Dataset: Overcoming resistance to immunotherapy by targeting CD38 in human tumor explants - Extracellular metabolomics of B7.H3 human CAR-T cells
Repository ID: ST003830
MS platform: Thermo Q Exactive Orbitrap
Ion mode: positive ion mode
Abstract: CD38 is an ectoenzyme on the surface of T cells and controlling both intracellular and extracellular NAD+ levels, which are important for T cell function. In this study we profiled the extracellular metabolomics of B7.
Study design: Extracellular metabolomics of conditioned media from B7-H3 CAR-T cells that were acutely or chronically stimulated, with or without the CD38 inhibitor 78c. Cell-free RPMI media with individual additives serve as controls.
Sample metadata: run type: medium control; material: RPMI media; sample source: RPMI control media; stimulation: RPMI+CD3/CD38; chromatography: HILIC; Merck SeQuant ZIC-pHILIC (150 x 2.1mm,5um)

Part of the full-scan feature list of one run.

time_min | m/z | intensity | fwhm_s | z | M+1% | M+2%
5.16 | 214.071 | 7.8e5 | 32 | - | - | -
5.16 | 242.114 | 7.5e5 | 18 | - | - | -
5.16 | 278.149 | 7.4e5 | 26 | - | - | -
5.16 | 201.087 | 7.0e5 | 18 | - | - | -
5.16 | 510.223 | 6.9e5 | 20 | - | - | -
5.16 | 329.093 | 6.8e5 | 49 | - | - | -
5.16 | 129.066 | 6.5e5 | 18 | - | - | -
5.16 | 294.168 | 5.9e5 | 7 | - | - | -
5.16 | 222.080 | 5.8e5 | 38 | - | - | -
5.16 | 261.108 | 5.5e5 | 25 | - | - | -
5.16 | 128.954 | 5.3e5 | 28 | - | - | -
5.16 | 109.101 | 5.0e5 | 20 | - | - | -
5.16 | 320.151 | 4.7e5 | 21 | - | - | -
5.16 | 127.087 | 3.6e5 | 21 | - | - | -
5.16 | 210.088 | 3.6e5 | 15 | - | - | -
5.16 | 213.087 | 3.4e5 | 23 | - | - | -
5.16 | 151.087 | 3.4e5 | 15 | - | - | -
5.16 | 151.098 | 3.4e5 | 9 | - | - | -
5.16 | 156.102 | 2.9e5 | 21 | - | - | -
5.16 | 269.099 | 2.8e5 | 18 | - | - | -
5.16 | 154.087 | 2.7e5 | 16 | - | - | -
5.16 | 183.077 | 2.7e5 | 16 | - | - | -
5.16 | 237.196 | 2.6e5 | 20 | - | - | -
5.16 | 99.055 | 2.6e5 | 15 | - | - | -
5.18 | 104.071 | 2.5e6 | 20 | - | - | -
5.18 | 248.149 | 1.1e6 | 31 | 1 | 19 | -
5.18 | 312.152 | 1.1e6 | 12 | - | - | -
5.18 | 88.076 | 7.9e5 | 39 | - | - | -
5.18 | 152.047 | 5.5e5 | 24 | - | - | -
5.18 | 102.055 | 4.8e5 | 24 | - | - | -
5.18 | 162.076 | 4.7e5 | 37 | - | - | -
5.18 | 511.138 | 4.0e5 | 15 | - | - | -
5.18 | 218.093 | 3.9e5 | 10 | - | - | -
5.18 | 393.192 | 3.3e5 | 12 | - | - | -
5.18 | 308.619 | 3.1e5 | 16 | - | - | -
5.18 | 212.128 | 3.0e5 | 18 | - | - | -
5.18 | 174.076 | 2.9e5 | 21 | - | - | -
5.18 | 168.077 | 2.7e5 | 24 | - | - | -
5.18 | 144.139 | 2.6e5 | 16 | - | - | -
5.20 | 124.087 | 1.8e6 | 18 | - | - | -
5.20 | 213.099 | 1.8e6 | 29 | - | - | -
5.20 | 291.119 | 1.3e6 | 15 | 1 | 13 | -
5.20 | 195.077 | 9.7e5 | 15 | - | - | -
5.20 | 123.081 | 8.6e5 | 13 | - | - | -
5.20 | 240.109 | 7.3e5 | 14 | - | - | -
5.20 | 252.034 | 6.8e5 | 32 | - | - | -
5.20 | 132.066 | 5.8e5 | 20 | - | - | -
5.20 | 220.082 | 5.6e5 | 23 | - | - | -
5.20 | 282.118 | 4.7e5 | 17 | - | - | -
5.20 | 176.092 | 3.8e5 | 17 | - | - | -
5.20 | 279.159 | 3.5e5 | 25 | - | - | -
5.20 | 146.980 | 3.4e5 | 24 | - | - | -
5.20 | 137.036 | 3.3e5 | 12 | - | - | -
5.20 | 137.063 | 3.3e5 | 10 | - | - | -
5.20 | 240.143 | 3.2e5 | 21 | - | - | -
5.20 | 215.103 | 2.8e5 | 22 | - | - | -
5.20 | 103.039 | 2.7e5 | 16 | - | - | -
5.20 | 113.048 | 2.6e5 | 13 | - | - | -
5.22 | 185.092 | 2.5e6 | 15 | 1 | 13 | -
5.22 | 137.040 | 2.4e6 | 7 | - | - | -
5.22 | 190.108 | 1.6e6 | 32 | 1 | 11 | -
5.22 | 144.066 | 1.5e6 | 23 | - | - | -
5.22 | 314.088 | 1.2e6 | 10 | - | - | -
5.22 | 194.085 | 8.9e5 | 31 | - | - | -
5.22 | 200.055 | 7.6e5 | 17 | - | - | -
5.22 | 128.107 | 6.0e5 | 43 | - | - | -
5.22 | 137.055 | 5.6e5 | 14 | - | - | -
5.22 | 168.063 | 5.5e5 | 16 | - | - | -
5.22 | 172.097 | 5.2e5 | 21 | - | - | -
5.22 | 95.060 | 4.9e5 | 44 | - | - | -
5.22 | 184.061 | 4.4e5 | 18 | - | - | -
5.22 | 156.066 | 4.0e5 | 18 | - | - | -
5.22 | 283.140 | 3.8e5 | 22 | - | - | -
5.22 | 170.118 | 2.9e5 | 20 | - | - | -
5.22 | 136.087 | 2.9e5 | 12 | - | - | -
5.22 | 122.071 | 2.8e5 | 17 | - | - | -
5.22 | 156.037 | 2.8e5 | 10 | - | - | -
5.24 | 364.136 | 1.4e6 | 12 | 1 | 21 | -
5.24 | 394.188 | 1.2e6 | 14 | - | - | -
5.24 | 273.084 | 1.1e6 | 10 | - | - | -
5.24 | 147.085 | 6.7e5 | 22 | - | - | -
5.24 | 313.092 | 6.2e5 | 13 | - | - | -
5.24 | 186.160 | 4.1e5 | 35 | - | - | -
5.24 | 101.071 | 3.8e5 | 6 | - | - | -
5.24 | 203.103 | 3.7e5 | 17 | - | - | -
5.24 | 226.180 | 3.1e5 | 13 | - | - | -
5.24 | 222.124 | 2.9e5 | 13 | - | - | -
5.24 | 414.122 | 2.8e5 | 8 | - | - | -
5.24 | 313.176 | 2.7e5 | 12 | - | - | -
5.24 | 142.086 | 2.7e5 | 18 | - | - | -
5.24 | 115.087 | 2.7e5 | 18 | - | - | -
5.26 | 295.066 | 2.1e6 | 15 | 1 | 10 | -
5.26 | 128.071 | 1.4e6 | 31 | - | - | -
5.26 | 98.071 | 9.0e5 | 10 | - | - | -
5.26 | 308.117 | 8.6e5 | 12 | - | - | -
5.26 | 123.040 | 8.0e5 | 28 | - | - | -
5.26 | 124.039 | 6.7e5 | 16 | - | - | -
5.26 | 178.073 | 6.2e5 | 13 | - | - | -
5.26 | 110.035 | 5.5e5 | 10 | - | - | -
5.26 | 207.124 | 4.6e5 | 22 | - | - | -
5.26 | 183.069 | 4.2e5 | 14 | - | - | -
5.26 | 154.098 | 4.2e5 | 8 | - | - | -
5.26 | 210.114 | 4.1e5 | 10 | - | - | -
5.26 | 128.082 | 3.9e5 | 44 | - | - | -
5.26 | 97.076 | 3.5e5 | 21 | - | - | -
5.26 | 455.189 | 3.1e5 | 9 | - | - | -
5.26 | 113.071 | 3.1e5 | 25 | - | - | -
5.26 | 211.072 | 3.1e5 | 14 | - | - | -
5.26 | 310.147 | 3.0e5 | 7 | - | - | -
5.26 | 250.105 | 2.9e5 | 6 | - | - | -
5.28 | 142.050 | 2.0e6 | 15 | 1 | 9 | -
5.28 | 85.076 | 1.3e6 | 12 | - | - | -
5.28 | 149.064 | 8.7e5 | 20 | - | - | -
5.28 | 142.069 | 8.0e5 | 21 | - | - | -
5.28 | 114.055 | 7.9e5 | 25 | - | - | -
5.28 | 310.114 | 6.1e5 | 14 | - | - | -
5.28 | 273.125 | 4.9e5 | 8 | - | - | -
5.28 | 168.067 | 2.9e5 | 23 | - | - | -
5.28 | 189.087 | 2.9e5 | 10 | - | - | -
5.30 | 130.159 | 3.0e6 | 30 | 1 | 10 | -
5.30 | 137.041 | 2.1e6 | 16 | - | - | -
5.30 | 155.082 | 1.6e6 | 15 | - | - | -
5.30 | 148.097 | 1.3e6 | 18 | - | - | -
5.30 | 119.035 | 9.4e5 | 14 | - | - | -
5.30 | 137.071 | 6.8e5 | 21 | - | - | -
5.30 | 269.137 | 3.9e5 | 14 | - | - | -
5.30 | 178.123 | 3.7e5 | 20 | - | - | -
5.30 | 119.090 | 2.8e5 | 13 | - | - | -
5.30 | 84.064 | 2.7e5 | 18 | - | - | -
5.32 | 175.002 | 1.9e6 | 20 | - | - | -
5.32 | 509.218 | 1.7e6 | 32 | - | - | -
5.32 | 262.165 | 1.2e6 | 23 | - | - | -
5.32 | 283.122 | 5.1e5 | 22 | - | - | -
5.34 | 258.108 | 6.0e5 | 16 | - | - | -
5.34 | 217.155 | 4.0e5 | 14 | - | - | -
5.34 | 91.054 | 3.7e5 | 14 | - | - | -
5.34 | 275.158 | 3.5e5 | 14 | - | - | -
5.34 | 514.312 | 3.0e5 | 41 | - | - | -
5.34 | 358.198 | 3.0e5 | 11 | - | - | -
5.36 | 126.066 | 8.4e5 | 38 | - | - | -
5.36 | 86.093 | 5.8e5 | 7 | - | - | -
5.36 | 73.076 | 5.2e5 | 13 | - | - | -
5.36 | 200.201 | 4.6e5 | 60 | - | - | -
5.37 | 132.141 | 1.5e6 | 9 | - | - | -
5.37 | 450.178 | 3.8e5 | 9 | - | - | -
5.39 | 174.096 | 2.4e6 | 17 | 1 | 11 | -
5.39 | 269.144 | 2.3e6 | 15 | 1 | 18 | -
5.39 | 146.060 | 6.0e5 | 20 | - | - | -
5.39 | 304.083 | 2.9e5 | 6 | - | - | -
5.39 | 375.121 | 2.8e5 | 20 | - | - | -
5.41 | 326.192 | 5.4e5 | 13 | - | - | -
5.41 | 371.237 | 3.8e5 | 40 | - | - | -
5.43 | 86.093 | 1.7e6 | 13 | - | - | -
5.43 | 291.170 | 7.2e5 | 28 | - | - | -
5.43 | 436.162 | 5.9e5 | 9 | - | - | -
5.45 | 316.137 | 3.0e6 | 36 | 1 | 17 | -
5.45 | 132.062 | 2.7e6 | 8 | - | - | -
5.45 | 144.102 | 2.4e6 | 20 | - | - | -
5.45 | 136.076 | 1.6e6 | 61 | - | - | -
5.45 | 463.158 | 3.7e5 | 14 | - | - | -
5.45 | 94.065 | 2.8e5 | 13 | - | - | -
5.47 | 192.066 | 2.3e6 | 16 | - | - | -
5.47 | 132.094 | 2.0e6 | 13 | - | - | -
5.47 | 329.142 | 4.5e5 | 9 | - | - | -
5.47 | 343.064 | 3.6e5 | 31 | - | - | -
5.49 | 245.150 | 1.6e6 | 21 | - | - | -
5.49 | 138.116 | 1.4e6 | 21 | - | - | -
5.49 | 241.082 | 7.9e5 | 25 | - | - | -
5.49 | 210.080 | 4.3e5 | 28 | - | - | -
5.49 | 187.144 | 3.6e5 | 40 | - | - | -
5.51 | 416.261 | 8.7e5 | 15 | - | - | -
5.51 | 217.097 | 7.1e5 | 22 | - | - | -
5.51 | 419.219 | 5.9e5 | 7 | - | - | -
5.51 | 102.066 | 5.9e5 | 16 | - | - | -
5.51 | 319.116 | 4.5e5 | 17 | - | - | -
5.51 | 255.130 | 3.8e5 | 9 | - | - | -
5.51 | 120.045 | 3.1e5 | 16 | - | - | -
5.51 | 231.074 | 3.0e5 | 17 | - | - | -
5.51 | 208.064 | 2.9e5 | 16 | - | - | -
5.51 | 217.119 | 2.7e5 | 7 | - | - | -
5.53 | 269.124 | 6.3e5 | 15 | - | - | -
5.53 | 420.150 | 4.4e5 | 15 | - | - | -
5.53 | 75.031 | 4.2e5 | 23 | - | - | -
5.55 | 86.099 | 2.4e6 | 9 | - | - | -
5.55 | 132.110 | 1.9e6 | 18 | - | - | -
5.55 | 87.094 | 1.2e6 | 17 | - | - | -
5.55 | 175.119 | 1.0e6 | 45 | - | - | -
5.55 | 174.132 | 5.1e5 | 18 | - | - | -
5.55 | 527.226 | 2.7e5 | 8 | - | - | -
5.57 | 132.119 | 1.3e6 | 10 | - | - | -
5.57 | 86.075 | 7.1e5 | 7 | - | - | -
5.57 | 115.123 | 4.0e5 | 20 | - | - | -
5.57 | 86.106 | 3.3e5 | 11 | - | - | -
5.57 | 205.119 | 2.7e5 | 21 | - | - | -
5.59 | 134.117 | 4.5e5 | 10 | - | - | -
5.59 | 481.212 | 3.4e5 | 14 | - | - | -
5.60 | 221.092 | 2.2e6 | 26 | 1 | 18 | -
5.60 | 135.110 | 5.4e5 | 16 | - | - | -
5.62 | 227.086 | 5.8e5 | 11 | - | - | -
5.62 | 112.112 | 3.7e5 | 18 | - | - | -
